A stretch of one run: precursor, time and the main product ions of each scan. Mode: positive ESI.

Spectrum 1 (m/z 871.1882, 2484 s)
158.9608 8
174.9408 6
226.9523 26
294.9413 5
301.9259 6
359.0545 13
362.9259 9
363.9229 5
367.1767 5
377.0660 9
392.9428 5
430.9110 14
433.0733 9
467.1077 6
474.9629 5
498.9040 5
541.1210 4
566.8981 4
615.1232 5
702.8424 4
838.8413 6
871.1835 100

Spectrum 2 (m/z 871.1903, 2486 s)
158.9653 12
226.9502 37
235.1613 8
242.9265 8
288.1562 8
294.9473 7
359.0562 17
362.9277 8
430.9113 30
432.9321 10
433.0753 13
440.1399 8
443.3159 9
463.9600 9
467.1014 7
498.9022 6
541.1191 21
634.8788 12
702.8481 7
737.6826 8
770.8447 8
871.1780 100

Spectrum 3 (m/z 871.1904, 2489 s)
158.9627 10
226.9523 33
243.9378 6
256.1742 6
270.9767 6
294.9439 8
313.2624 6
359.0625 10
362.9235 5
377.0660 5
430.9153 9
433.0744 21
438.1897 6
498.8853 5
498.9233 9
541.1226 18
634.8798 5
838.8432 9
854.7643 6
871.1818 100

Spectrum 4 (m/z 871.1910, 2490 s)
158.9644 14
161.0300 7
226.9512 47
285.0324 7
294.9411 6
300.0630 6
340.1466 7
359.0572 6
362.9239 15
430.9172 25
431.9066 7
433.0783 8
465.1981 5
467.0879 7
482.3362 6
498.8979 21
541.1260 24
615.1382 5
634.8754 4
702.8625 5
770.8615 7
838.8297 7
871.1817 100

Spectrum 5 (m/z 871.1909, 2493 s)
158.9678 13
198.9586 6
226.9530 28
294.9461 6
359.0553 12
362.9254 16
367.1690 7
430.9083 14
433.0795 5
467.0972 7
498.8994 7
541.1218 13
566.8860 23
574.1937 10
634.9011 5
702.8680 10
770.8475 5
871.1830 100

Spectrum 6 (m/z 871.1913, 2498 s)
158.9637 73
226.9521 84
228.9490 31
357.0667 30
359.0613 100
362.9121 28
362.9420 44
373.0905 31
392.9466 30
430.9200 34
433.0770 42
467.0992 50
478.3574 31
498.9003 91
541.1187 59
566.9003 28
634.8710 42
702.8682 22
867.5969 31

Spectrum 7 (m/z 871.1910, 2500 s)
226.9508 35
227.9542 18
294.9485 17
362.9272 11
397.0801 10
430.9156 14
431.9104 8
433.0777 13
462.1840 9
465.2217 5
467.1096 14
498.8993 15
533.1639 10
541.1222 13
566.8970 11
649.9219 8
702.8546 8
799.7048 10
867.5833 6
871.1857 100

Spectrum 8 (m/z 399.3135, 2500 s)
129.9899 100
197.9726 53
283.2577 72
311.2911 53
397.3025 56

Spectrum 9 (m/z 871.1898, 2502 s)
124.0849 7
158.9625 5
226.9537 19
270.9930 6
281.9389 5
294.9409 12
359.0586 8
362.9286 3
378.9046 5
430.9263 6
433.0783 4
461.1885 7
467.1022 8
498.8995 4
541.1216 20
566.8853 7
596.8975 5
735.4481 5
770.8711 5
869.5609 4
871.1835 100

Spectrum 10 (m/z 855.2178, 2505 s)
224.0630 1
226.9530 1
281.0536 1
297.0848 1
300.0684 1
301.0592 1
343.0132 1
355.0721 3
356.0733 2
357.0693 1
358.0752 1
371.1035 2
372.1007 1
373.0994 2
374.0972 1
429.0897 1
430.0915 1
431.0857 1
432.0904 1
433.0865 1
446.1215 1
447.1221 1
448.1212 1
855.2086 100

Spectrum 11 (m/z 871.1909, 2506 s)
158.9654 12
211.0220 9
226.9519 19
227.9301 7
265.9659 6
334.9481 8
355.0796 7
359.0573 13
362.9297 9
371.0959 6
373.1019 7
446.8938 9
467.1006 10
541.1147 13
634.8889 6
635.8815 5
871.1844 100

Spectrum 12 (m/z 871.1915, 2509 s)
158.9707 6
226.9522 31
294.9384 12
317.0426 6
359.0564 15
362.9271 8
430.9113 10
433.0764 8
467.1060 5
498.8887 10
541.1221 4
544.9401 5
566.8859 12
615.1346 5
805.5292 5
871.1823 100

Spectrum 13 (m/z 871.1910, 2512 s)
158.9613 5
226.9523 29
227.9541 9
294.9300 7
310.9017 7
359.0536 16
362.9259 23
363.9412 6
423.1726 9
430.9121 27
433.0717 4
467.0909 5
540.9602 7
541.1241 10
566.8858 6
702.8549 6
770.8394 5
838.8462 6
871.1807 100

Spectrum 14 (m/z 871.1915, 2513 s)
158.9637 13
226.9533 28
227.9498 6
294.9400 7
301.2089 7
359.0559 6
362.9252 25
363.9222 7
364.9316 5
430.9129 23
432.9293 8
433.0845 12
447.9283 7
467.1071 7
478.3049 8
498.9044 19
541.1257 13
566.8981 6
634.9042 7
703.8745 6
746.8802 8
867.5594 7
871.1803 100

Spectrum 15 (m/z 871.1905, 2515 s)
158.9614 22
226.9531 50
294.9390 18
295.9429 7
359.0573 14
362.9252 17
363.9434 5
430.9165 26
433.0808 13
467.0954 12
498.8996 12
541.1212 24
566.8829 15
871.1812 100

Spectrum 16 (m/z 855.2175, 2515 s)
223.0676 2
224.0697 1
226.9553 2
242.9265 1
297.0842 1
299.0633 2
342.0183 1
355.0740 3
356.0731 3
357.0710 5
358.0711 2
359.0332 1
359.0688 1
360.0358 1
362.9294 1
371.1025 5
372.1046 4
373.1029 3
374.1036 2
429.0876 2
430.0998 1
431.0896 3
432.0889 1
445.1304 1
446.1202 1
447.1250 2
504.1110 1
855.2130 100

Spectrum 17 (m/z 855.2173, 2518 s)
184.0770 1
223.0622 1
225.0632 1
226.9560 1
239.0936 1
283.0491 1
297.0821 1
299.0668 2
341.0164 1
355.0755 3
356.0709 4
357.0680 2
359.0328 1
359.0707 1
361.0226 1
371.1049 6
372.1024 2
373.1016 2
378.9060 1
429.0983 1
430.0963 3
430.9263 1
431.0910 2
445.1229 1
446.1250 2
447.1164 2
448.1211 1
855.2139 100

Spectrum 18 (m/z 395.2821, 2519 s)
125.0266 5
211.1340 4
212.1312 5
226.9541 9
236.0600 5
267.1591 5
329.2434 5
350.2374 6
357.2756 5
379.3097 5
393.2129 100
393.2842 4
395.2766 23

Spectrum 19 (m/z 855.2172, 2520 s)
147.0678 1
184.0743 1
221.0863 1
223.0666 1
226.9552 1
242.9246 1
281.0462 1
285.0103 1
297.0779 1
299.0646 2
355.0721 2
356.0724 3
357.0721 3
359.0644 1
360.0257 1
362.9329 1
371.1036 4
372.1040 4
373.1024 3
430.0891 2
430.9124 1
431.0884 2
432.0954 1
433.0983 1
446.1256 1
447.1207 1
840.0129 1
855.2131 100

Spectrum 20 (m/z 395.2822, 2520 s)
123.0909 6
179.1402 7
209.0809 5
211.1353 11
281.1631 7
379.3132 6
393.2130 100
395.2802 20

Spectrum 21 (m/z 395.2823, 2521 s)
135.1134 5
153.1291 6
211.1309 13
379.2315 5
379.3141 6
379.3593 6
392.2022 5
393.2122 100
393.2892 5
395.2813 15

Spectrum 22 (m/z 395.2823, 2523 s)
193.9983 6
207.1351 10
211.1307 23
212.1265 5
301.1465 5
319.3244 5
393.2133 100
393.3112 6
395.2791 31

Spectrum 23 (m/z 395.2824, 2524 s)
189.0698 5
211.1307 8
313.8229 4
393.2120 100
393.2995 6
395.2765 22

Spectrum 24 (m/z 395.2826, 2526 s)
143.8261 6
207.1382 7
211.1317 13
212.1309 11
303.1021 6
393.2114 100
393.2980 5
395.2768 45

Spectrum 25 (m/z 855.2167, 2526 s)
158.9603 2
223.0650 3
224.0704 2
226.9525 4
240.0952 2
242.9220 2
299.0698 4
300.0667 2
310.9165 2
355.0693 3
356.0773 4
357.0692 5
358.0690 2
360.0320 2
362.0326 2
362.9243 2
371.1015 6
372.0997 3
373.1034 3
374.0980 2
401.9333 2
429.0868 2
430.9149 4
431.0921 5
445.1201 2
446.8845 2
448.1200 2
855.2090 100

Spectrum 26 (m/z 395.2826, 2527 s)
142.0004 7
211.1290 17
325.2166 8
329.2415 6
379.3227 4
393.2139 100
393.3489 6

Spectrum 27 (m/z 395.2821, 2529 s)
207.1425 3
211.1302 10
357.2168 5
393.2117 100
395.2804 19

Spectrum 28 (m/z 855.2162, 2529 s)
207.9972 2
221.0899 2
225.0425 2
225.0723 2
226.9533 5
283.0416 2
294.9410 2
297.0834 4
298.0814 2
299.0579 2
355.0688 5
356.0741 5
357.0681 2
358.0666 2
359.0579 2
362.9202 3
371.1017 7
372.1022 2
373.0917 4
374.0999 2
429.0801 3
430.9237 3
432.0852 3
447.1301 2
447.9100 2
498.9042 2
583.8820 2
855.2069 100

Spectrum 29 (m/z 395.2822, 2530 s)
158.9625 6
179.1098 6
184.0666 6
281.1846 7
379.3340 7
393.2085 100
393.2889 4

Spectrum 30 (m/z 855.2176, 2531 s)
158.9650 5
184.0763 2
223.0668 3
226.9493 6
239.0985 3
242.9229 3
294.9412 3
297.0822 4
299.0620 3
355.0691 6
356.0696 4
357.0654 5
358.0692 4
359.0755 2
360.0304 3
362.9209 4
371.1014 7
372.0997 3
373.0997 4
429.0927 2
430.9168 6
431.0826 2
446.1179 2
446.8886 2
447.1208 3
793.6151 2
827.3335 2
855.2057 100

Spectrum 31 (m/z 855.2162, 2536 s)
158.9675 5
184.0728 3
223.0580 3
226.9482 4
240.0988 2
282.0507 4
299.0819 4
300.0467 3
300.2212 3
355.0668 4
356.0727 5
357.0667 3
362.9303 3
371.1039 4
372.1031 4
374.1779 3
378.9147 3
379.9230 3
429.0930 4
430.9187 3
431.1008 4
445.9652 3
447.9124 3
465.2195 4
469.9576 3
695.1214 3
741.8893 3
855.2085 100

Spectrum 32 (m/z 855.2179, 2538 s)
148.0726 3
158.9661 3
184.0738 6
207.9943 3
221.0839 4
226.9520 14
227.0574 4
241.0919 3
242.9233 4
285.0171 4
295.9336 4
299.0671 7
311.0034 3
355.0741 5
356.0657 5
357.0745 5
372.1020 8
373.1016 13
375.9339 4
429.1074 6
430.0887 5
430.9192 5
431.0868 4
446.1151 4
446.8883 4
447.9001 5
824.6250 5
855.2070 100

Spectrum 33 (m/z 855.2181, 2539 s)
158.9625 8
162.0357 4
184.0692 4
207.0348 4
213.9465 4
226.9548 15
227.9631 4
239.0986 4
242.9232 14
283.0684 5
287.7948 5
337.9240 4
355.0705 9
357.0678 6
360.0182 5
362.0205 5
362.9232 6
371.1009 7
372.1020 9
373.1107 6
374.1088 9
418.0399 5
429.0831 5
445.1330 8
446.1286 5
446.8763 5
447.9091 6
855.2053 100

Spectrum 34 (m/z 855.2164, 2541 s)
149.0444 9
225.0663 6
226.9525 12
242.9230 6
265.9642 6
281.0414 6
285.0053 5
299.0648 5
310.9122 9
311.9333 5
355.0723 13
356.0667 5
358.0666 7
362.9254 14
371.1059 9
372.0977 7
373.0983 10
378.8965 9
379.9192 6
380.9547 8
430.9215 11
431.0889 6
446.8880 12
447.1230 6
502.2136 6
588.5180 5
770.8543 6
855.2079 100

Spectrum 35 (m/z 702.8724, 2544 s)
100.0738 2
117.0920 3
158.9643 25
159.9644 3
224.9620 2
226.9522 100
227.9544 6
228.9579 4
244.8577 2
294.9389 21
298.9101 2
362.9267 32
363.9392 2
364.9342 3
430.9178 6
437.1828 3
439.1348 2
467.3062 3
498.9041 5

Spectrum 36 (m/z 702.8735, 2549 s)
158.9655 20
199.7812 2
226.9527 100
227.9540 5
254.1857 2
281.9356 2
294.9388 15
296.9985 2
361.0189 2
361.2267 2
362.9276 16
430.9151 5
569.3138 3

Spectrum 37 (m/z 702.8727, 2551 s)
158.9642 19
226.8119 2
226.9515 100
227.0036 2
227.9565 7
294.9415 17
295.9455 3
358.9590 2
362.9256 14
364.9359 4
430.9151 5
431.9040 2
435.1813 2
659.2952 4

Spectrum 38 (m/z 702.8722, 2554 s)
158.9656 25
193.8731 2
226.9531 100
227.9554 10
228.9544 2
294.9406 10
362.9261 16
363.9264 2
430.9114 7
435.1855 2
566.9128 2

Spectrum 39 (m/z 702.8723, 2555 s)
109.1003 2
157.1204 2
158.9652 21
160.9692 2
226.9520 100
227.9564 6
228.9555 2
294.9422 13
362.9295 25
364.9292 2
403.3292 2
430.9140 9
432.9237 3
434.8869 2
498.9024 4
499.3750 4
549.3030 2
637.4903 2
700.6373 2

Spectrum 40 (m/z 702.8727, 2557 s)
135.8187 2
158.9626 24
180.9562 2
226.9524 100
227.9568 5
228.9572 4
260.1708 2
274.1840 2
294.9393 20
313.1815 2
362.9264 23
363.9339 2
430.9138 7
554.3803 3
564.4112 2

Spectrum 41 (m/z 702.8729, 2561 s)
90.9787 4
94.0625 2
108.9508 3
137.1031 2
158.9639 17
197.7825 2
226.9524 100
227.9555 6
228.9514 3
273.1906 3
294.9393 25
296.9965 2
362.9239 19
363.9302 4
364.9398 4
373.0753 3
430.9101 8
499.8996 2
519.6971 3

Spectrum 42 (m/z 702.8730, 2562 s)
124.9568 2
126.9115 2
158.9650 9
159.9635 2
226.9520 100
227.9561 5
228.9583 4
294.9399 14
362.9291 14
363.9246 3
430.9161 7

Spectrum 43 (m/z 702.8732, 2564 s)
158.9637 20
167.0707 2
226.9518 100
227.9577 4
228.9525 5
259.1193 3
294.9379 13
295.9467 4
331.2315 2
362.9270 25
363.9281 5
371.1336 2
430.9219 7
431.9248 2
437.1778 2
465.2059 2
566.8864 3
583.3719 3
659.2896 2

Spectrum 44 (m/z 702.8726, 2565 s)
90.9787 3
158.9630 15
223.0596 4
226.9513 100
227.9543 5
228.9597 3
294.9387 13
297.0008 2
297.8650 3
355.0692 2
359.0142 2
362.9254 20
363.9277 5
430.9109 9
488.3309 2
566.8983 2

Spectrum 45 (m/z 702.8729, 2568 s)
90.9713 2
158.9641 16
159.9683 2
223.0558 2
226.9510 100
227.9530 7
294.9375 16
351.2268 2
362.9239 14
363.9226 4
430.9124 13
494.1154 2
498.8982 4
545.2520 2
700.6373 3

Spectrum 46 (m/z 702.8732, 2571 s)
158.9636 21
226.9498 100
227.9555 5
228.9590 3
294.9348 12
295.9397 4
362.9226 21
430.9060 8
498.9015 4

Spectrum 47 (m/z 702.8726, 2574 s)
158.9632 18
181.0454 2
198.1666 2
223.0604 2
226.9503 100
227.9534 5
270.9806 2
294.9391 23
338.0709 2
362.9221 16
363.9171 4
422.2953 2
430.9116 10
498.8927 3
597.4022 2
659.6285 2

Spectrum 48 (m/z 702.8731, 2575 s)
96.8728 2
158.9633 17
161.0186 2
226.9179 2
226.9507 100
227.9545 8
228.9546 4
267.1585 2
287.0309 2
294.9402 19
342.3108 3
362.9247 19
430.9162 9
432.9367 3
659.2758 2

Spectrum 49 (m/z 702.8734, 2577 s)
117.0912 2
158.9642 17
226.9512 100
227.9553 7
230.9344 2
293.1678 2
294.9363 16
296.9341 2
362.9249 15
363.9332 6
430.9131 9
431.9161 2
445.2742 2
498.9060 4

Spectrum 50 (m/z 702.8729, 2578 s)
158.9651 16
226.9514 100
227.9567 5
228.9550 2
294.9378 19
362.9261 20
430.9118 6
498.9021 3
633.4488 2

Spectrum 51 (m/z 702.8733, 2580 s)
90.0151 2
120.9907 2
158.9644 23
159.9711 4
226.9534 100
227.9548 6
294.9403 24
295.9402 2
313.1790 2
355.8891 2
362.9301 14
363.9273 4
389.2477 2
430.9119 6
569.3127 2

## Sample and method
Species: Pseudomonas aeruginosa
Acquired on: maXis
Preparation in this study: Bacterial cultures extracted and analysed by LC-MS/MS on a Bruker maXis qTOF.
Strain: PAO1 phzF2 transposon mutant
Genotype: phzF2 transposon insertion mutant
Data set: Paeruginosa PAO1 - PhzF2 metabolomics
